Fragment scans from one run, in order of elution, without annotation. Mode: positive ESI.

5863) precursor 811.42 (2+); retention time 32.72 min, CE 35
mz,intensity
666.18,13
666.93,6
680.33,67
722.79,11
723.44,6
736.75,100
737.55,33
788.51,25
793.49,12
1066.47,8
1164.47,9
1165.48,22
1166.49,7
1222.60,8

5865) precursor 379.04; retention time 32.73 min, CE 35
mz,intensity
310.06,42
311.04,100

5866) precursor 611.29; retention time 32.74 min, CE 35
mz,intensity
195.04,12
196.08,10
236.26,10
366.25,11
367.33,11
397.28,23
398.25,71
399.21,70
437.09,12
438.05,11
448.15,16
449.18,57
450.22,100
579.35,39

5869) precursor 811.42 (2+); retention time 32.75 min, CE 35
mz,intensity
666.16,13
679.75,13
680.45,58
722.46,6
723.13,10
736.77,100
737.47,31
788.50,20
793.58,11
1065.37,5
1066.39,7
1164.58,11
1165.52,18
1222.58,9

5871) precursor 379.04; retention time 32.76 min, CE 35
mz,intensity
309.98,32
310.97,100

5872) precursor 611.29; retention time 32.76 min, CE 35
mz,intensity
195.16,18
196.23,15
366.17,13
367.27,13
370.31,13
397.19,40
398.25,76
399.31,97
438.29,12
448.17,28
449.25,100
450.20,98
578.70,15
579.40,43

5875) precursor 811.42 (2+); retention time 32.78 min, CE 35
mz,intensity
666.21,17
680.31,80
722.74,14
728.02,6
736.79,100
737.45,37
788.51,27
793.51,11
1065.44,7
1066.45,9
1164.48,10
1165.47,24
1166.54,7
1222.51,13

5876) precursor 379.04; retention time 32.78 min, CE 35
mz,intensity
310.01,32
310.99,100

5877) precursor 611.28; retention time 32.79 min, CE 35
mz,intensity
195.13,13
236.15,10
366.26,11
367.19,10
369.19,11
397.15,42
398.23,73
399.23,89
438.15,11
448.35,28
449.21,78
450.20,100
578.35,10
579.24,42

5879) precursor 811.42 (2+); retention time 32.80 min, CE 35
mz,intensity
666.35,22
680.43,72
723.12,17
728.46,5
736.75,100
737.49,43
788.30,20
789.01,8
995.51,5
1066.55,10
1164.57,9
1165.54,20
1166.61,7
1222.54,8

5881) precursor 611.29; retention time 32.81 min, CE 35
mz,intensity
195.13,17
196.22,12
367.12,10
369.22,10
370.30,9
397.21,39
398.26,71
399.29,82
437.20,13
438.15,15
448.18,24
449.21,74
450.20,100
579.28,39

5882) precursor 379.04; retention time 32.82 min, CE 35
mz,intensity
309.99,32
310.94,100

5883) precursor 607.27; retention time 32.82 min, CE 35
mz,intensity
363.17,9
395.16,100
396.25,7

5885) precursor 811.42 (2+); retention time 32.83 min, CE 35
mz,intensity
666.19,12
680.16,44
681.02,14
722.79,11
736.90,100
737.98,5
788.28,11
788.88,6
793.68,9
1066.51,8
1164.57,7
1165.55,13
1166.49,6
1222.56,9

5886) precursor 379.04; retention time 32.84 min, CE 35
mz,intensity
310.13,40
311.02,100

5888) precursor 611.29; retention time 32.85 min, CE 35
mz,intensity
195.18,17
367.26,13
369.23,10
370.25,10
397.24,48
398.23,87
399.22,88
437.18,13
438.20,14
448.21,25
449.18,87
450.15,100
578.68,17
579.31,35

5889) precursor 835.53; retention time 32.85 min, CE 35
mz,intensity
381.96,7
682.53,15
696.09,28
707.54,11
738.87,10
752.90,63
776.51,8
794.23,20
798.63,25
802.99,100
808.63,10
817.20,23
817.94,9
821.38,13

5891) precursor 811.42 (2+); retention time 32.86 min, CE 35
mz,intensity
666.24,10
680.36,61
722.77,15
723.55,4
727.83,5
736.76,100
737.43,27
788.51,20
793.54,10
1066.40,6
1164.47,10
1165.53,19
1166.54,5
1222.39,9

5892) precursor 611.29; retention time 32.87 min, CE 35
mz,intensity
195.16,11
196.14,8
366.34,10
367.26,8
397.17,33
398.22,67
399.20,77
437.22,9
438.11,16
448.15,22
449.18,84
450.26,100
579.29,38
594.35,7

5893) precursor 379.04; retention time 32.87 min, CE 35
mz,intensity
309.97,33
310.96,100

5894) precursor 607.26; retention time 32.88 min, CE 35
mz,intensity
363.32,9
395.20,100
396.24,6

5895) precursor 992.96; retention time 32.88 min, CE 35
mz,intensity
698.71,48
700.49,87
736.95,25
755.82,24
764.53,82
818.72,31
821.30,28
829.46,51
849.89,36
905.68,28
911.76,33
918.19,76
934.89,100
949.87,39

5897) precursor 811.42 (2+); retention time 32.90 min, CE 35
mz,intensity
666.15,17
679.78,11
680.43,62
722.85,13
727.89,6
736.73,100
737.45,28
788.31,19
788.98,9
793.64,10
1066.42,8
1164.55,8
1165.49,20
1222.51,9

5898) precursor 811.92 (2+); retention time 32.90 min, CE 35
mz,intensity
666.23,5
666.96,10
680.17,18
681.02,38
722.69,4
723.38,10
728.61,5
737.18,100
738.11,14
788.99,22
793.77,4
1067.49,5
1165.55,10
1166.52,11

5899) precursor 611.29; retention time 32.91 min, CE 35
mz,intensity
195.10,15
196.14,10
366.29,12
367.25,8
369.22,10
397.24,43
398.31,86
399.26,85
438.26,10
448.21,26
449.26,78
450.18,100
579.22,55
593.22,10

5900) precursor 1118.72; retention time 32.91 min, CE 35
mz,intensity
329.30,31
551.27,29
557.34,20
873.62,12
955.17,24
957.57,24
1008.62,43
1073.58,100

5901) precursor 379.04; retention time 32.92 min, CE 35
mz,intensity
309.97,28
311.01,100

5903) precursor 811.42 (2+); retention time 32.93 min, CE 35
mz,intensity
666.19,18
680.33,64
722.98,17
736.74,100
737.44,30
788.64,22
793.91,7
1065.29,5
1066.44,7
1164.66,10
1165.55,18
1166.55,8
1221.64,4
1222.51,9

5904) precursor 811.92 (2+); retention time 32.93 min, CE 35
mz,intensity
666.19,6
666.95,10
680.16,21
680.93,45
723.22,11
736.63,35
737.42,100
788.86,24
794.44,8
1067.50,6
1164.65,7
1165.51,10
1166.48,15
1223.58,6

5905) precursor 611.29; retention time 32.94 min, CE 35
mz,intensity
195.07,16
196.17,11
366.29,11
367.25,9
369.22,9
397.25,33
398.25,63
399.30,78
437.22,9
438.16,12
448.30,26
449.22,63
450.25,100
579.28,40

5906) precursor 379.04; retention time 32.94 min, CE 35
mz,intensity
309.96,35
310.95,100

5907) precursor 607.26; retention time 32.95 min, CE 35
mz,intensity
363.29,8
395.20,100
396.25,5

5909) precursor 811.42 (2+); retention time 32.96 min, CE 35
mz,intensity
666.19,19
666.91,5
680.32,85
722.75,11
727.83,5
736.76,100
737.55,34
788.47,24
793.61,8
1066.52,10
1164.53,9
1165.53,18
1166.51,5
1222.52,9

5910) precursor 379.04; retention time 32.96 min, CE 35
mz,intensity
310.15,40
311.00,100

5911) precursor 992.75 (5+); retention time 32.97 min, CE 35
mz,intensity
764.59,47
765.62,30
911.67,27
935.05,28
945.18,33
949.96,28
1048.25,64
1065.35,28
1105.07,100
1107.39,39
1144.97,49
1182.78,32
1274.06,44
1376.37,32

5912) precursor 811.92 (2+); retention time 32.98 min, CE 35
mz,intensity
666.18,10
666.92,12
680.59,64
681.41,11
723.28,16
728.50,7
736.71,50
737.45,100
788.92,25
794.07,11
1164.51,7
1165.50,11
1166.55,19
1223.55,10

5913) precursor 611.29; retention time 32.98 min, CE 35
mz,intensity
195.13,13
366.27,10
367.27,8
369.28,8
397.26,44
398.25,79
399.25,86
437.19,12
438.15,13
448.19,28
449.23,77
450.20,100
578.23,9
579.22,43

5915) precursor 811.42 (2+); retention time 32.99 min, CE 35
mz,intensity
665.99,9
666.68,13
679.77,13
680.48,57
722.77,13
736.76,100
737.46,29
788.50,24
793.99,8
1066.57,8
1164.48,9
1165.45,18
1166.59,7
1222.52,8

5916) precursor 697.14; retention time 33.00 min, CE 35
mz,intensity
260.09,9
330.04,16
345.05,100
353.07,10

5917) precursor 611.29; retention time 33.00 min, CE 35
mz,intensity
195.16,16
366.24,12
367.16,15
369.16,13
370.27,10
397.18,48
398.20,80
399.19,90
437.22,11
438.12,16
448.17,33
449.26,97
450.18,100
579.31,56

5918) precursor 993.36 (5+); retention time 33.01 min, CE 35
mz,intensity
700.81,48
765.00,54
821.37,75
892.74,60
945.33,67
949.85,47
1048.28,90
1049.31,78
1065.29,50
1104.96,92
1105.75,69
1107.73,66
1274.40,96
1377.44,100

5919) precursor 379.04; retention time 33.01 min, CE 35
mz,intensity
309.99,32
310.95,100

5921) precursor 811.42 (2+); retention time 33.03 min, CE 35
mz,intensity
666.47,14
680.15,50
680.93,19
722.76,14
727.90,5
736.75,100
737.42,29
788.26,15
788.97,7
793.63,9
1066.43,8
1164.50,11
1165.45,18
1222.54,8

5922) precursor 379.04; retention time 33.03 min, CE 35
mz,intensity
309.99,33
311.01,100

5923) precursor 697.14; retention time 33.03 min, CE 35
mz,intensity
260.11,8
330.04,14
345.11,100
353.10,10

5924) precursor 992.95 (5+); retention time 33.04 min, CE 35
mz,intensity
666.62,42
700.37,57
892.78,63
944.99,77
949.51,54
1048.07,45
1104.83,100
1105.65,33
1107.00,36
1187.58,54
1188.70,37
1273.98,43
1376.66,86
1377.28,33

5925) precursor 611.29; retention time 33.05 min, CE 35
mz,intensity
195.09,14
196.14,10
366.23,13
367.22,10
370.23,11
397.19,38
398.21,78
399.19,84
437.16,13
438.25,11
448.14,23
449.17,95
450.23,100
579.28,43

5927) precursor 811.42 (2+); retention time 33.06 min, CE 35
mz,intensity
666.16,12
679.97,19
680.59,42
722.89,19
736.76,100
737.48,34
788.57,20
793.46,7
794.06,7
1066.49,8
1164.48,9
1165.48,21
1166.52,6
1222.50,7

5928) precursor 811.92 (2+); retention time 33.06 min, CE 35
mz,intensity
666.04,9
666.77,13
680.15,28
680.91,53
723.45,14
736.78,58
737.51,100
788.98,24
794.57,8
1067.45,8
1164.67,7
1165.60,13
1166.61,16
1223.48,8

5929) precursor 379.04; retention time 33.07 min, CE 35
mz,intensity
310.06,37
310.95,100

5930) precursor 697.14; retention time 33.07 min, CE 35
mz,intensity
260.07,8
330.12,15
345.10,100
353.11,9

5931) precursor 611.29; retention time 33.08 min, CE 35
mz,intensity
195.08,14
196.14,9
366.12,10
367.20,9
368.23,8
397.21,42
398.24,76
399.26,90
437.18,10
438.22,12
448.26,25
449.21,85
450.28,100
579.31,45

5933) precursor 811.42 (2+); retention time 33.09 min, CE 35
mz,intensity
666.23,13
666.92,6
679.80,14
680.51,66
722.89,14
736.78,100
737.49,31
788.49,26
793.51,11
1066.33,9
1164.46,10
1165.47,15
1166.51,7
1222.43,9

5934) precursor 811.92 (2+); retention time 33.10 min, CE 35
mz,intensity
666.14,7
666.97,14
680.58,59
681.36,17
723.65,14
728.57,7
736.76,50
737.50,100
789.02,26
794.13,12
1066.53,7
1165.53,13
1166.53,17
1223.59,7

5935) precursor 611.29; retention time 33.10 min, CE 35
mz,intensity
195.11,15
366.24,12
367.16,12
397.21,43
398.18,72
399.30,85
436.31,9
437.16,11
438.23,11
448.15,25
449.21,82
450.16,100
578.32,11
579.35,46

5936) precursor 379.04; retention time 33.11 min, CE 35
mz,intensity
310.01,33
310.99,100

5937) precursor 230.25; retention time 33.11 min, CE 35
mz,intensity
212.29,100

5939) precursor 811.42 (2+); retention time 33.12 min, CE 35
mz,intensity
666.15,15
679.82,15
680.42,52
722.77,17
728.07,6
736.73,100
737.45,25
788.25,21
788.96,6
793.55,12
1066.47,7
1164.47,10
1165.51,17
1222.53,6

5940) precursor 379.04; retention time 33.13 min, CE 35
mz,intensity
309.96,33
310.95,100

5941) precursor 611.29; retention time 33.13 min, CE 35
mz,intensity
195.16,13
196.13,9
366.31,11
367.23,12
369.33,8
397.19,43
398.24,72
399.29,93
438.18,12
448.32,28
449.22,74
450.18,100
578.17,10
579.25,45

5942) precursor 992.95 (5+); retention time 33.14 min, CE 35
mz,intensity
700.71,28
764.52,41
917.96,47
945.02,43
949.77,26
1048.37,57
1105.33,100
1107.59,78
1145.03,50
1187.61,30
1245.47,28
1274.02,60
1292.25,28
1376.43,82

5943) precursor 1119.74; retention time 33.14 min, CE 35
mz,intensity
485.45,17
494.26,78
650.34,30
776.52,13
895.47,70
898.23,87
1035.46,100
1098.15,80
1101.01,44

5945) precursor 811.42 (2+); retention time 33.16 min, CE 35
mz,intensity
666.15,16
680.26,48
680.88,13
722.83,13
736.76,100
737.46,36
788.58,20
793.23,7
793.91,8
1066.40,5
1164.49,10
1165.51,19
1166.43,7
1222.46,7

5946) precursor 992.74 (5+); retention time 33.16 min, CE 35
mz,intensity
700.29,53
764.60,78
821.76,42
911.86,38
944.92,84
948.95,50
949.81,59
1048.58,88
1104.71,100
1105.47,36
1107.41,92
1274.05,48
1376.44,44
1377.11,44

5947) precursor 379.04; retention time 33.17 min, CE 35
mz,intensity
310.03,39
310.96,100

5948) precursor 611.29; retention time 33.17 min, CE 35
mz,intensity
195.04,12
196.21,9
367.22,9
369.26,7
370.26,8
397.27,32
398.32,76
399.28,76
437.21,8
438.20,12
448.26,15
449.25,61
450.17,100
579.27,40

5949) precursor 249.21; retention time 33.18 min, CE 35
mz,intensity
86.32,8
101.36,5
115.13,39
116.62,4
117.30,11
172.48,25
173.22,100
174.96,9
193.20,4
231.17,10

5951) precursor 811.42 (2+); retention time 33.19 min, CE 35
mz,intensity
666.76,12
680.24,53
680.94,15
722.84,16
736.75,100
737.47,34
788.26,16
788.88,7
793.56,12
1066.53,9
1164.48,10
1165.54,22
1166.51,8
1222.59,8

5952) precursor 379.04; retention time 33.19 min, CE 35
mz,intensity
309.99,30
311.00,100

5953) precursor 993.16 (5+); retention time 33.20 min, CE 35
mz,intensity
764.52,30
934.98,25
944.96,25
949.27,60
1048.13,33
1048.87,32
1064.61,26
1104.91,100
1105.67,29
1107.11,23
1145.05,49
1207.51,24
1273.69,25
1377.21,35

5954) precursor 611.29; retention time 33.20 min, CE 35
mz,intensity
195.15,12
236.15,9
366.24,10
367.28,12
370.23,12
397.29,32
398.23,78
399.31,100
437.32,11
448.18,22
449.25,96
450.18,99
578.73,15
579.36,33

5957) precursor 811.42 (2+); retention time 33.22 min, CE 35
mz,intensity
666.45,14
679.75,11
680.42,54
722.78,14
736.76,100
737.47,32
788.28,17
789.03,10
793.53,9
1065.42,6
1066.40,8
1164.43,9
1165.52,18
1222.45,9

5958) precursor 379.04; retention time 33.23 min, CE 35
mz,intensity
310.01,34
311.00,100

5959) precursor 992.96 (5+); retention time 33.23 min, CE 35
mz,intensity
764.47,36
821.32,63
849.74,34
893.12,35
944.69,52
1048.79,50
1065.00,46
1104.58,64
1105.59,35
1107.45,100
1188.04,38
1207.37,49
1273.91,58
1376.90,62

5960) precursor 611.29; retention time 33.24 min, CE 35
mz,intensity
195.22,14
367.19,10
369.19,10
370.20,10
397.16,40
398.20,69
399.32,86
436.24,9
437.23,9
438.19,13
448.24,25
449.20,71
450.16,100
579.30,37

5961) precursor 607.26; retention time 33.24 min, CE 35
mz,intensity
363.16,8
395.19,100
396.21,8

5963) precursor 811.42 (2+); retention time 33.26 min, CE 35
mz,intensity
666.17,13
667.01,7
680.34,65
681.52,5
723.04,15
736.80,100
737.55,32
788.32,23
788.99,10
793.71,13
1066.50,7
1164.50,9
1165.52,18
1222.52,8

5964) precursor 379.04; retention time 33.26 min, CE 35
mz,intensity
309.99,32
310.97,100

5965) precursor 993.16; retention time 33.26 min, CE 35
mz,intensity
666.89,21
699.33,39
700.25,33
755.93,25
764.58,100
821.16,76
822.10,36
830.30,34
912.52,84
918.47,80
934.56,28
942.06,24
944.82,100
949.20,84

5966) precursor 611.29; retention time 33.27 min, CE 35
mz,intensity
195.04,14
196.16,9
366.24,11
367.25,11
369.26,11
397.18,42
398.21,76
399.21,88
437.18,10
438.24,9
448.31,35
449.27,92
450.15,100
579.37,42

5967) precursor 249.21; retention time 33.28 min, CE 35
mz,intensity
86.21,28
114.95,47
117.16,18
135.29,9
165.09,11
173.02,100
174.62,16
175.23,12
184.03,11
189.17,21
203.18,12
227.43,11
231.22,25
234.16,13

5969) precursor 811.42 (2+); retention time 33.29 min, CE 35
mz,intensity
666.50,16
680.17,61
680.97,17
722.75,17
728.00,9
736.39,44
737.04,100
788.26,20
789.05,8
793.61,13
1066.44,7
1164.49,12
1165.54,20
1222.53,9

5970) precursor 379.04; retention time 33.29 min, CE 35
mz,intensity
310.12,44
311.02,100

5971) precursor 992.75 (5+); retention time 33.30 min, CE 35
mz,intensity
700.64,43
756.13,50
765.20,54
821.20,49
944.73,55
1048.22,55
1064.80,49
1104.92,75
1107.41,39
1145.25,49
1187.78,54
1236.13,41
1245.84,41
1274.08,100

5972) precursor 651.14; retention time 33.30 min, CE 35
mz,intensity
314.10,11
329.10,100

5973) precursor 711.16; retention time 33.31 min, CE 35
mz,intensity
260.12,4
344.14,11
353.08,8
359.11,100

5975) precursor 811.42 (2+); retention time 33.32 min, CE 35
mz,intensity
666.32,22
680.20,59
680.95,13
722.98,23
736.75,100
737.47,29
788.47,24
793.28,7
793.91,6
1066.44,8
1164.55,8
1165.50,18
1166.60,6
1222.53,9

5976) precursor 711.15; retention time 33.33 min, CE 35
mz,intensity
260.11,5
344.15,12
352.98,8
359.09,100

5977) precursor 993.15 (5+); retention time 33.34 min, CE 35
mz,intensity
764.54,47
918.40,53
944.63,59
949.26,62
1048.47,85
1104.68,61
1105.32,100
1107.20,65
1145.19,71
1187.70,56
1188.93,61
1274.69,55
1376.43,69
1377.40,52

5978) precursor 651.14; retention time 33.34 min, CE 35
mz,intensity
314.01,14
329.10,100

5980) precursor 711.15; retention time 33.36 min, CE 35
mz,intensity
260.13,4
344.06,12
353.02,9
359.12,100

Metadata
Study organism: Spinacia oleracea
Mass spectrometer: LTQ-FT (Thermo Fisher Scientific)
Sample: tissue: leaf; cultivar: Nihon; organism: Spinacia oleracea
Study: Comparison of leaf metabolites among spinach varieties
